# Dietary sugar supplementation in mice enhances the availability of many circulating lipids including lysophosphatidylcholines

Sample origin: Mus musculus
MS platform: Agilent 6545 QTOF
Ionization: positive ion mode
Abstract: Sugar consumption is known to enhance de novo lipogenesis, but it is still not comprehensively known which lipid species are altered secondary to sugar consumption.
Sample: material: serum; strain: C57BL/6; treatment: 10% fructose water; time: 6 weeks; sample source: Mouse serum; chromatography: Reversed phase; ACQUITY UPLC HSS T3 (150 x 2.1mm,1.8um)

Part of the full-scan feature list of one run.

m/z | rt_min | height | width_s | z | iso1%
898.8 | 23.63 | 1.9e5 | 5 | 1 | 58
968.9 | 23.63 | 3.3e4 | 4 | 1 | 61
929.8 | 23.63 | 1.2e4 | 5 | 1 | 62
951.8 | 23.63 | 1.2e4 | 8 | - | -
924.8 | 23.64 | 2.3e5 | 5 | 1 | 62
994.9 | 23.64 | 3.4e4 | 5 | 1 | 64
952.8 | 23.65 | 4.7e3 | 4 | - | -
933.9 | 23.66 | 1.0e4 | 2 | - | -
853.7 | 23.66 | 7.9e3 | 4 | 1 | 51
892.8 | 23.67 | 6.6e3 | 4 | 1 | 56
822.8 | 23.68 | 2.1e4 | 4 | 1 | 50
918.9 | 23.69 | 9.9e4 | 5 | 1 | 57
932.9 | 23.69 | 2.2e4 | 5 | - | -
934.9 | 23.69 | 3.7e3 | 6 | 1 | 23
848.8 | 23.70 | 3.3e5 | 6 | 1 | 61
880.7 | 23.70 | 8.2e3 | 5 | - | -
874.8 | 23.71 | 1.5e6 | 3 | 1 | 64
575.5 | 23.72 | 3.5e3 | 6 | 1 | 45
944.9 | 23.73 | 4.3e5 | 5 | 1 | 71
930.9 | 23.73 | 6.4e3 | 5 | 1 | 67
577.5 | 23.73 | 2.8e3 | 6 | 1 | 34
958.9 | 23.74 | 1.2e5 | 5 | 1 | 60
601.5 | 23.75 | 3.4e3 | 5 | 1 | 46
973.9 | 23.75 | 3.3e3 | 3 | 1 | 21
900.8 | 23.75 | 5.6e5 | 6 | 1 | 63
970.9 | 23.75 | 1.2e5 | 5 | 1 | 64
984.9 | 23.75 | 2.8e4 | 5 | 1 | 63
879.7 | 23.76 | 1.6e4 | 8 | - | -
712.6 | 23.79 | 3.1e3 | 6 | 1 | 67
905.8 | 23.80 | 9.9e3 | 6 | 1 | 59
880.7 | 23.80 | 5.4e3 | 2 | - | -
976.8 | 23.81 | 3.6e3 | 5 | 1 | 75
836.8 | 23.82 | 2.9e3 | 2 | 1 | 68
952.8 | 23.83 | 4.6e3 | 3 | - | -
862.8 | 23.85 | 1.4e4 | 5 | 1 | 55
932.9 | 23.86 | 5.7e3 | 6 | - | -
888.8 | 23.89 | 1.4e4 | 5 | 1 | 60
996.9 | 23.89 | 1.4e4 | 4 | - | -
958.9 | 23.90 | 6.3e3 | 6 | 1 | 73
952.8 | 23.92 | 6.6e3 | 7 | 1 | 79
693.6 | 23.93 | 2.7e4 | 3 | 1 | 46
996.9 | 23.93 | 2.0e4 | 3 | 1 | 68
1010.9 | 23.93 | 5.9e3 | 5 | 1 | 69
931.8 | 23.93 | 5.0e3 | 7 | 1 | 70
688.6 | 23.94 | 7.0e5 | 4 | 1 | 47
926.8 | 23.94 | 7.4e4 | 6 | 1 | 57
671.6 | 23.94 | 5.5e3 | 4 | 1 | 53
881.8 | 23.96 | 1.9e4 | 5 | 1 | 50
824.8 | 23.98 | 7.9e3 | 5 | 1 | 49
894.9 | 23.98 | 3.4e3 | 6 | 1 | 63
850.8 | 23.99 | 1.8e5 | 5 | 1 | 53
920.9 | 23.99 | 6.2e4 | 6 | 1 | 57
934.9 | 23.99 | 1.4e4 | 5 | 1 | 54
876.8 | 24.00 | 1.8e6 | 3 | 1 | 59
960.9 | 24.00 | 1.7e5 | 6 | 1 | 61
577.5 | 24.00 | 8.5e3 | 5 | 1 | 38
946.9 | 24.01 | 6.5e5 | 4 | 1 | 64
902.8 | 24.01 | 5.9e5 | 3 | 1 | 64
932.9 | 24.01 | 1.0e4 | 5 | 1 | 57
603.5 | 24.01 | 6.2e3 | 5 | 1 | 36
714.6 | 24.02 | 1.1e6 | 2 | 1 | 29
972.9 | 24.03 | 2.2e5 | 6 | 1 | 63
986.9 | 24.03 | 4.4e4 | 6 | 1 | 63
714.6 | 24.05 | 1.8e6 | 2 | 1 | 51
175.1 | 24.05 | 5.3e3 | 6 | 1 | 18
369.4 | 24.06 | 6.4e5 | 6 | 1 | 26
929.8 | 24.06 | 1.2e4 | 8 | 1 | 37
697.6 | 24.06 | 8.7e3 | 5 | 1 | 50
243.2 | 24.06 | 3.7e3 | 6 | - | -
257.2 | 24.06 | 3.0e3 | 6 | - | -
161.1 | 24.07 | 1.1e4 | 6 | 1 | 14
215.2 | 24.07 | 2.7e3 | 6 | 1 | 20
928.8 | 24.09 | 1.8e4 | 7 | - | -
907.8 | 24.09 | 4.1e3 | 10 | 1 | 65
998.9 | 24.09 | 6.1e3 | 6 | 1 | 64
719.6 | 24.10 | 2.9e4 | 5 | 1 | 46
702.6 | 24.13 | 9.8e3 | 4 | 1 | 54
960.9 | 24.13 | 9.2e3 | 3 | - | -
890.8 | 24.14 | 1.4e4 | 4 | 1 | 57
864.8 | 24.14 | 4.1e3 | 4 | 1 | 54
669.6 | 24.14 | 2.9e3 | 2 | 1 | 50
664.6 | 24.15 | 7.9e4 | 2 | 1 | 41
383.4 | 24.15 | 7.4e3 | 6 | 1 | 29
916.8 | 24.15 | 3.6e3 | 5 | 1 | 67
371.4 | 24.18 | 4.2e4 | 2 | - | -
728.6 | 24.18 | 1.4e4 | 4 | 1 | 52
287.3 | 24.18 | 3.3e3 | 2 | - | -
1041.9 | 24.21 | 1.1e4 | 5 | 1 | 79
259.2 | 24.21 | 6.7e3 | 6 | 1 | 23
201.2 | 24.21 | 4.7e3 | 6 | - | -
193.2 | 24.21 | 4.4e3 | 6 | 1 | 19
273.3 | 24.21 | 3.9e3 | 6 | 1 | 23
162.1 | 24.21 | 3.8e3 | 6 | - | -
261.3 | 24.21 | 2.9e3 | 6 | 1 | 30
690.6 | 24.22 | 3.4e6 | 5 | 1 | 55
369.4 | 24.22 | 2.3e6 | 6 | 1 | 27
673.6 | 24.22 | 5.7e4 | 6 | 1 | 43
243.2 | 24.22 | 1.1e4 | 6 | 1 | 20
215.2 | 24.22 | 7.8e3 | 6 | 1 | 19
247.2 | 24.22 | 6.9e3 | 6 | 1 | 18
